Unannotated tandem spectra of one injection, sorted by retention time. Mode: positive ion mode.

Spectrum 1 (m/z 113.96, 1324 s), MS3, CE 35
# m/z | Rel. Int. [%]
95.881 | 100

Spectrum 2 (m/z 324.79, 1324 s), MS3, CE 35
# m/z | Rel. Int. [%]
236.669 | 100

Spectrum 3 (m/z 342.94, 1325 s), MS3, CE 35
# m/z | Rel. Int. [%]
159.136 | 26
162.613 | 57
218.992 | 70
324.260 | 100

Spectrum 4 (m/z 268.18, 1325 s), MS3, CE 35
# m/z | Rel. Int. [%]
212.077 | 100
252.210 | 7

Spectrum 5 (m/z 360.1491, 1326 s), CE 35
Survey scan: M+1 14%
# m/z | Rel. Int. [%]
127.127 | 4
145.062 | 2
162.953 | 6
258.840 | 3
270.084 | 3
276.113 | 5
288.873 | 8
307.238 | 4
324.364 | 35
325.045 | 100
342.258 | 30
343.007 | 85

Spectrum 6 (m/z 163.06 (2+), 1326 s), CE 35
# m/z | Rel. Int. [%]
84.975 | 5
96.851 | 9
98.974 | 3
102.881 | 6
107.012 | 4
114.926 | 6
116.880 | 67
126.861 | 15
134.844 | 25
144.832 | 100

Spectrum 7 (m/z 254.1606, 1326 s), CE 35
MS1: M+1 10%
# m/z | Rel. Int. [%]
194.117 | 50
195.118 | 100
196.107 | 35
212.085 | 4
220.102 | 4
237.148 | 42
238.145 | 20

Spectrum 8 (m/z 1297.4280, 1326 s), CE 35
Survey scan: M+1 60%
# m/z | Rel. Int. [%]
453.709 | 13
1126.902 | 100

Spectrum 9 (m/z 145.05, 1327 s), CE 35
# m/z | Rel. Int. [%]
98.957 | 15
126.958 | 100

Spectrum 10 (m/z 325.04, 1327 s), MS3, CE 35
# m/z | Rel. Int. [%]
87.775 | 36
162.796 | 47
237.172 | 34
258.871 | 29
265.889 | 31
289.052 | 100

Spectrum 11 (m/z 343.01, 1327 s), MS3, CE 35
# m/z | Rel. Int. [%]
293.456 | 100

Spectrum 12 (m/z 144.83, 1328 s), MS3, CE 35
# m/z | Rel. Int. [%]
69.021 | 7
72.901 | 9
84.893 | 55
96.757 | 6
99.024 | 83
100.956 | 4
102.798 | 9
114.938 | 21
117.070 | 7
126.921 | 100

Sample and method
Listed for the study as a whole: food metagenome, blank sample
Acquired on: LTQ-FT (Thermo Fisher Scientific)
Sample: food: Lactic acid bacteria beverages; organism: food metagenome
Study: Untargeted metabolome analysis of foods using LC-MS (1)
